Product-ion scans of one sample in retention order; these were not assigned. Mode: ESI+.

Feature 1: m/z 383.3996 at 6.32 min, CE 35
Product m/z:
79.948, 128.954, 159.850, 165.139, 193.133, 213.196, 219.861, 313.176, 365.209, 381.794
Relative:
0.18, 0.52, 0.21, 0.29, 1.00, 0.22, 0.45, 0.48, 0.19, 0.27

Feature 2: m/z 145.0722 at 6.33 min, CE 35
Product m/z:
100.079, 100.086, 101.055, 101.062, 101.083, 102.059, 121.967, 130.053, 130.060, 145.072
Relative:
0.05, 0.03, 0.06, 0.05, 0.01, 0.03, 0.01, 0.02, 0.02, 1.00

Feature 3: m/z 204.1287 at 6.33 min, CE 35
Product m/z:
59.061, 145.078, 146.076, 154.086, 157.814, 175.124, 198.187
Relative:
0.07, 0.01, 1.00, 0.01, 0.01, 0.01, 0.01

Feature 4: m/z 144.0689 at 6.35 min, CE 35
Product m/z:
99.076, 99.082, 100.052, 100.058, 101.055, 101.062, 129.050, 129.056, 130.053, 144.069
Relative:
0.04, 0.04, 0.04, 0.04, 0.05, 0.03, 0.02, 0.01, 0.01, 1.00

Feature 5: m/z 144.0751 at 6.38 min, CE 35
Product m/z:
99.076, 99.082, 100.052, 100.058, 100.079, 101.055, 101.061, 129.050, 129.056, 144.075
Relative:
0.05, 0.05, 0.07, 0.05, 0.03, 0.08, 0.03, 0.04, 0.03, 1.00

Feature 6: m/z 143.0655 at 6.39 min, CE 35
Product m/z:
98.073, 98.079, 99.049, 99.055, 99.076, 100.052, 100.058, 128.047, 129.050, 143.066
Relative:
0.03, 0.02, 0.03, 0.01, 0.03, 0.05, 0.01, 0.02, 0.01, 1.00

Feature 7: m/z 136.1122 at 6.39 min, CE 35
Product m/z:
121.089, 136.112
Relative:
0.02, 1.00

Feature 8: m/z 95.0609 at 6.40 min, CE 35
Product m/z:
53.998, 54.035, 56.945, 67.055, 68.050, 72.029, 77.993, 84.904, 95.061
Relative:
0.06, 0.18, 0.05, 0.12, 0.14, 0.10, 0.05, 0.04, 1.00

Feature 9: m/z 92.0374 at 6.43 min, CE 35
Product m/z:
52.019, 65.027, 80.922, 92.037
Relative:
1.00, 0.14, 0.05, 0.13

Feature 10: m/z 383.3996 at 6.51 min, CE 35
Product m/z:
68.012, 70.972, 128.954, 159.917, 165.139, 193.134, 196.170, 217.926, 242.301, 365.207
Relative:
0.22, 0.21, 0.47, 0.19, 0.27, 0.85, 0.18, 1.00, 0.22, 0.37

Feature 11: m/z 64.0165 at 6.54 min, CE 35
Product m/z:
53.779, 55.908, 58.054, 64.019
Relative:
0.51, 0.54, 0.59, 1.00

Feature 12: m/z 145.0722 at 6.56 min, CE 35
Product m/z:
100.079, 100.086, 101.055, 101.061, 101.083, 102.059, 121.966, 130.053, 130.060, 145.072
Relative:
0.05, 0.04, 0.06, 0.04, 0.01, 0.03, 0.05, 0.03, 0.02, 1.00

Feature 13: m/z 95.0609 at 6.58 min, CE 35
Product m/z:
53.898, 53.998, 54.035, 67.055, 68.050, 72.082, 76.985, 83.895, 84.084, 95.061
Relative:
0.03, 0.10, 0.14, 0.08, 0.14, 0.03, 0.03, 0.04, 0.03, 1.00

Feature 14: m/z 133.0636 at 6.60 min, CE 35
Product m/z:
72.081, 74.072, 86.880, 105.070, 107.907
Relative:
0.93, 0.95, 0.73, 1.00, 0.72

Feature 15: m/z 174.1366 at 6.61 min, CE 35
Product m/z:
74.030, 74.084, 93.058, 114.055, 125.047, 127.125, 128.131, 146.060, 156.175, 174.137
Relative:
0.02, 0.03, 0.03, 0.03, 0.03, 0.16, 1.00, 0.03, 0.03, 0.10

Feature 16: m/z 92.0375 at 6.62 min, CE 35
Product m/z:
52.019, 64.019, 65.027, 92.037
Relative:
1.00, 0.07, 0.15, 0.18

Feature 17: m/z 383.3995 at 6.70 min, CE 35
Product m/z:
78.066, 127.958, 128.954, 193.134, 266.844, 313.176
Relative:
0.15, 0.15, 0.36, 1.00, 0.12, 0.33

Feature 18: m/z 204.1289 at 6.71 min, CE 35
Product m/z:
57.052, 59.061, 84.958, 134.026, 136.950, 144.102, 146.076, 162.100, 162.929
Relative:
0.07, 0.11, 0.07, 0.07, 0.23, 0.08, 1.00, 0.10, 0.12

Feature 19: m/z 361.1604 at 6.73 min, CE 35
Product m/z:
70.989, 77.893, 128.954, 215.917, 226.977, 271.129, 283.129, 302.148, 333.130, 361.161
Relative:
0.05, 0.05, 0.12, 0.05, 0.05, 0.06, 0.07, 0.11, 0.07, 1.00

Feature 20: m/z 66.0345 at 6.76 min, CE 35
Product m/z:
55.395, 66.035
Relative:
0.02, 1.00

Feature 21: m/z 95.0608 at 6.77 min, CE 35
Product m/z:
53.998, 54.035, 57.030, 67.055, 68.050, 72.029, 77.993, 95.061
Relative:
0.08, 0.16, 0.03, 0.08, 0.13, 0.09, 0.05, 1.00

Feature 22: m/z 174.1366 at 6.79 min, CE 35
Product m/z:
109.092, 113.087, 127.098, 127.125, 128.131, 137.087, 138.093, 156.103, 157.110, 174.137
Relative:
0.02, 0.02, 0.01, 0.17, 1.00, 0.02, 0.01, 0.01, 0.01, 0.10

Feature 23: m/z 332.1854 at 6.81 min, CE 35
Product m/z:
57.971, 68.040, 74.042, 128.954, 144.928, 166.031, 216.139, 244.133, 262.148, 289.297
Relative:
0.06, 0.06, 0.07, 0.31, 0.10, 0.06, 0.20, 1.00, 0.06, 0.06

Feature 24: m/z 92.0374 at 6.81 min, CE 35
Product m/z:
52.019, 65.027, 66.022, 92.037
Relative:
1.00, 0.14, 0.11, 0.07

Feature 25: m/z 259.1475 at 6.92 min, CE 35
Product m/z:
97.130, 114.092, 140.959, 146.083, 147.116, 189.164, 199.148, 217.159, 226.957
Relative:
0.04, 0.24, 1.00, 0.04, 0.04, 0.04, 0.05, 0.12, 0.04

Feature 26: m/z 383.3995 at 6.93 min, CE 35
Product m/z:
67.018, 67.077, 67.979, 73.874, 73.899, 73.905, 128.954, 193.134
Relative:
0.17, 0.21, 0.21, 0.23, 0.22, 0.26, 0.50, 1.00

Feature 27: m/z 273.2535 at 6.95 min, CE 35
Product m/z:
62.982, 93.032, 98.121, 113.899, 128.954, 148.034
Relative:
1.00, 0.52, 0.57, 0.69, 0.94, 0.72

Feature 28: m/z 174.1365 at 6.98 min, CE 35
Product m/z:
86.097, 109.092, 113.087, 114.055, 127.125, 128.131, 137.087, 156.102, 157.110, 174.137
Relative:
0.01, 0.02, 0.02, 0.01, 0.18, 1.00, 0.02, 0.01, 0.02, 0.10

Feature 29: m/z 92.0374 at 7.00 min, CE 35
Product m/z:
52.019, 65.027, 70.069, 78.904, 92.038
Relative:
1.00, 0.20, 0.07, 0.06, 0.11

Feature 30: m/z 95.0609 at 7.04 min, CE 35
Product m/z:
53.998, 54.035, 67.055, 68.050, 71.000, 72.029, 74.050, 74.056, 74.102, 95.061
Relative:
0.09, 0.12, 0.09, 0.12, 0.04, 0.10, 0.04, 0.04, 0.03, 1.00

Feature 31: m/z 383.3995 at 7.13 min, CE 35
Product m/z:
62.885, 74.036, 128.092, 128.954, 193.134, 291.062, 313.176, 363.889, 365.207, 375.162
Relative:
0.17, 0.22, 0.21, 0.69, 1.00, 0.17, 0.25, 0.18, 0.26, 0.21

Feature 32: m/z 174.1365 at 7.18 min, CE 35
Product m/z:
50.921, 76.918, 96.045, 113.087, 114.055, 127.125, 128.131, 129.102, 156.103, 174.137
Relative:
0.03, 0.03, 0.03, 0.03, 0.03, 0.16, 1.00, 0.03, 0.03, 0.08

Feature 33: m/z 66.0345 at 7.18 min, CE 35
Product m/z:
50.594, 50.609, 51.967, 66.035
Relative:
0.02, 0.02, 0.02, 1.00

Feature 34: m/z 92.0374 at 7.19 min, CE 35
Product m/z:
52.019, 65.027, 74.067, 74.092, 92.038
Relative:
1.00, 0.20, 0.06, 0.07, 0.16

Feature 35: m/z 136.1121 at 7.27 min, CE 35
Product m/z:
121.089, 136.112
Relative:
0.02, 1.00

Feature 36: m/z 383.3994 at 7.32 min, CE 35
Product m/z:
128.954, 193.134, 217.920, 217.933, 218.948, 233.143, 286.340, 313.175, 318.310
Relative:
0.39, 1.00, 0.63, 0.38, 0.18, 0.21, 0.18, 0.20, 0.19

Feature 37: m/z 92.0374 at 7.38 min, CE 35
Product m/z:
52.019, 53.943, 65.027, 66.022, 92.037
Relative:
1.00, 0.07, 0.14, 0.12, 0.17

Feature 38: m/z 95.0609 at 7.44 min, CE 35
Product m/z:
53.998, 54.035, 54.891, 67.055, 67.948, 68.050, 72.029, 95.061
Relative:
0.08, 0.11, 0.03, 0.09, 0.03, 0.10, 0.14, 1.00

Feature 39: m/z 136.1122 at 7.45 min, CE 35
Product m/z:
121.089, 136.112
Relative:
0.02, 1.00

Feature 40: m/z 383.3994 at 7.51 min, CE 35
Product m/z:
88.038, 128.954, 144.928, 171.900, 193.133, 204.118, 313.176, 324.817, 364.867, 365.207
Relative:
0.27, 0.85, 0.33, 0.27, 1.00, 0.27, 0.43, 0.28, 0.32, 0.33

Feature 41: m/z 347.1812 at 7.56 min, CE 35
Product m/z:
74.065, 75.045, 144.928, 186.100, 215.972, 230.090, 245.113, 301.999, 330.279, 347.181
Relative:
0.03, 0.11, 0.04, 0.10, 0.19, 0.10, 1.00, 0.05, 0.09, 0.48

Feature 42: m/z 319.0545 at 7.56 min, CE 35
Product m/z:
73.962, 112.074, 118.114, 128.954, 144.993, 226.970, 234.077, 238.204, 279.967
Relative:
0.05, 0.08, 0.06, 0.18, 0.30, 0.08, 1.00, 0.07, 0.05

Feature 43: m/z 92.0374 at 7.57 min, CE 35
Product m/z:
52.019, 65.027, 65.893, 66.022, 87.050, 92.038
Relative:
1.00, 0.17, 0.08, 0.13, 0.08, 0.15

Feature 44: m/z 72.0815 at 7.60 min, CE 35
Product m/z:
53.039, 55.055, 56.050, 57.058, 72.082
Relative:
0.01, 0.21, 0.01, 0.08, 1.00

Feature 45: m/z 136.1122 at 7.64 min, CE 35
Product m/z:
121.089, 136.112
Relative:
0.02, 1.00

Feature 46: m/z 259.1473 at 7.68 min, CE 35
Product m/z:
57.071, 90.906, 133.101, 171.117, 174.014, 189.164, 204.759, 217.159, 224.090, 231.174
Relative:
0.45, 0.39, 0.39, 0.46, 0.48, 0.45, 0.41, 1.00, 0.62, 0.53

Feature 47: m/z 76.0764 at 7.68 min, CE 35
Product m/z:
58.066, 59.074, 76.076
Relative:
0.94, 1.00, 0.71

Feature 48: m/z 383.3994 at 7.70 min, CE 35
Product m/z:
73.886, 73.905, 99.045, 128.954, 193.134, 217.921, 217.934, 273.312, 301.979, 313.176
Relative:
0.20, 0.24, 0.30, 0.76, 1.00, 0.75, 0.52, 0.25, 0.28, 0.26

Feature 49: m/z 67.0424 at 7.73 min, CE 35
Product m/z:
62.175, 62.989, 67.042
Relative:
0.87, 0.83, 1.00

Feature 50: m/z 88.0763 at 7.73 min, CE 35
Product m/z:
53.039, 58.066, 60.045, 60.082, 70.066, 71.050, 71.069, 72.999, 88.076
Relative:
0.02, 0.01, 0.01, 0.01, 1.00, 0.08, 0.18, 0.01, 0.88

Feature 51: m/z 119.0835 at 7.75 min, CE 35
Product m/z:
58.066, 59.069, 59.074, 60.077
Relative:
0.43, 0.72, 0.66, 1.00

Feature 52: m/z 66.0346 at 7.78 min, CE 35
Product m/z:
53.879, 54.224, 58.414, 58.454, 58.526, 59.751, 60.600, 66.035
Relative:
0.03, 0.03, 0.03, 0.02, 0.02, 0.02, 0.02, 1.00

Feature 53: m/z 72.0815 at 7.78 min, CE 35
Product m/z:
53.039, 55.055, 56.050, 57.058, 72.082
Relative:
0.01, 0.22, 0.01, 0.08, 1.00

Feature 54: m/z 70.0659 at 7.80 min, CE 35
Product m/z:
53.039, 68.050, 70.066
Relative:
0.09, 0.03, 1.00

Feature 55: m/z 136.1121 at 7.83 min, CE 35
Product m/z:
121.089, 136.112
Relative:
0.02, 1.00

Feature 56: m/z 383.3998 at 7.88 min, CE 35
Product m/z:
62.983, 96.073, 128.954, 193.134, 218.979, 256.858, 263.014, 313.176, 364.866, 376.730
Relative:
0.22, 0.23, 0.67, 0.99, 1.00, 0.23, 0.22, 0.31, 0.23, 0.24

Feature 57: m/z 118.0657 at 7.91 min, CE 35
Product m/z:
58.066, 59.074
Relative:
0.72, 1.00

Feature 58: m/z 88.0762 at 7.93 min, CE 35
Product m/z:
53.039, 58.066, 60.082, 70.066, 71.033, 71.050, 71.069, 74.025, 74.075, 88.076
Relative:
0.02, 0.02, 0.01, 1.00, 0.01, 0.09, 0.19, 0.01, 0.01, 0.90

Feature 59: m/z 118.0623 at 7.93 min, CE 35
Product m/z:
58.066, 59.074
Relative:
0.70, 1.00

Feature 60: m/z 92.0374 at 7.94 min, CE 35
Product m/z:
52.019, 52.203, 65.027, 66.816, 71.146, 79.438, 82.422, 92.037
Relative:
1.00, 0.08, 0.18, 0.08, 0.10, 0.08, 0.08, 0.11

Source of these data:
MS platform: Q Exactive
Material: marine particulate matter on filter
Method: HILIC positive mode DDA
Dose: 90 nM
Treatment: 13C7,15N-labelled homarine
Latitude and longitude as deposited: 48.15 N, 123.01 W
Time: 6 hours
Setting: Puget Sound seawater, 8 m depth, summer
Project: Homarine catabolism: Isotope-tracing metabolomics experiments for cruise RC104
